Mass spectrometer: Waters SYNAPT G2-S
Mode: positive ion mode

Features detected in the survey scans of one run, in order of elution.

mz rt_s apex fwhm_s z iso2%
144.993 34 5.6e3 17 - -
170.093 37 4.9e4 12 - -
130.087 37 7.6e3 17 - -
109.077 37 5.7e3 12 - -
144.103 42 4.1e6 13 1 -
114.067 42 2.6e5 20 - -
166.085 42 2.3e5 17 - -
182.059 42 1.7e5 17 - -
138.056 42 4.5e4 20 - -
309.179 42 3.2e4 37 - -
217.155 46 9.7e4 24 - -
160.097 46 3.0e4 24 1 -
236.999 46 3.0e4 20 - -
252.973 46 2.1e4 12 - -
156.078 46 1.1e4 17 - -
212.103 46 1.1e4 24 - -
100.076 46 6.8e3 17 - -
552.188 46 4.9e3 12 - -
124.088 46 3.5e3 22 - -
152.072 51 7.9e4 13 - -
110.061 51 1.3e4 17 - -
144.066 51 4.7e3 13 - -
204.087 51 2.7e3 13 - -
215.017 54 9.1e4 20 1 1
204.124 54 2.7e4 17 - -
367.150 54 2.7e4 17 1 -
137.047 54 1.0e4 20 - -
393.983 54 7.8e3 20 - -
142.087 54 6.9e3 17 - -
267.059 54 6.9e3 17 - -
423.009 54 5.6e3 17 - -
110.036 54 5.2e3 15 - -
181.073 54 3.9e3 23 - -
325.054 54 3.0e3 29 - -
145.051 54 2.9e3 17 - -
166.073 59 9.2e4 15 1 -
201.956 59 6.3e3 25 - -
149.047 59 6.2e3 15 - -
153.041 59 4.1e3 15 - -
124.051 59 3.1e3 15 - -
415.964 59 3.0e3 17 - -
353.084 59 2.9e3 15 - -
146.082 63 1.8e4 12 - -
247.129 63 1.7e4 20 1 -
235.120 63 1.2e4 20 - -
136.076 63 1.0e4 16 - -
262.129 63 8.6e3 16 - -
165.055 63 6.6e3 20 - -
184.059 63 6.3e3 16 - -
123.045 63 5.7e3 16 - -
119.050 63 5.4e3 16 - -
407.116 63 4.6e3 20 - -
240.109 63 4.3e3 12 - -
147.045 63 4.1e3 20 - -
202.120 63 3.4e3 16 - -
215.140 63 3.1e3 16 - -
180.052 63 2.8e3 20 - -
224.067 63 2.7e3 20 - -
344.059 66 1.3e4 20 - -
118.087 66 8.2e3 20 - -
160.109 66 7.4e3 15 - -
284.020 66 7.1e3 23 - -
216.033 66 6.3e3 23 - -
262.038 66 5.9e3 23 - -
306.002 66 4.3e3 20 - -
230.103 66 4.0e3 20 - -
269.111 66 3.5e3 20 - -
198.075 66 3.3e3 15 - -
379.087 66 3.0e3 25 - -
300.108 66 2.9e3 23 - -
241.155 71 2.5e4 33 1 -
231.084 71 2.3e4 16 1 -
199.022 71 8.5e3 16 - -
384.115 71 6.0e3 43 1 -
252.073 71 5.3e3 40 - -
149.023 71 3.7e3 16 - -
341.049 71 2.9e3 16 - -
112.051 71 2.8e3 28 - -
291.986 74 7.7e3 12 - -
125.024 74 5.4e3 25 - -
171.088 74 4.9e3 28 - -
169.098 74 4.2e3 21 - -
121.066 74 4.0e3 16 - -
190.048 74 3.5e3 12 - -
248.023 74 3.2e3 12 - -
253.117 74 3.0e3 20 - -
245.161 74 2.9e3 16 - -
402.077 74 2.8e3 21 - -
221.065 74 2.7e3 36 - -
380.095 79 5.5e4 20 1 3
144.066 79 1.5e4 16 - -
396.069 79 1.3e4 20 1 8
326.087 79 7.4e3 25 - -
204.064 79 5.8e3 32 - -
150.056 79 2.7e3 36 - -
120.082 82 4.4e4 16 1 -
182.082 82 3.1e4 23 1 -
174.124 82 2.3e4 20 1 -
291.965 82 1.4e4 20 1 13
154.051 82 1.4e4 16 - -
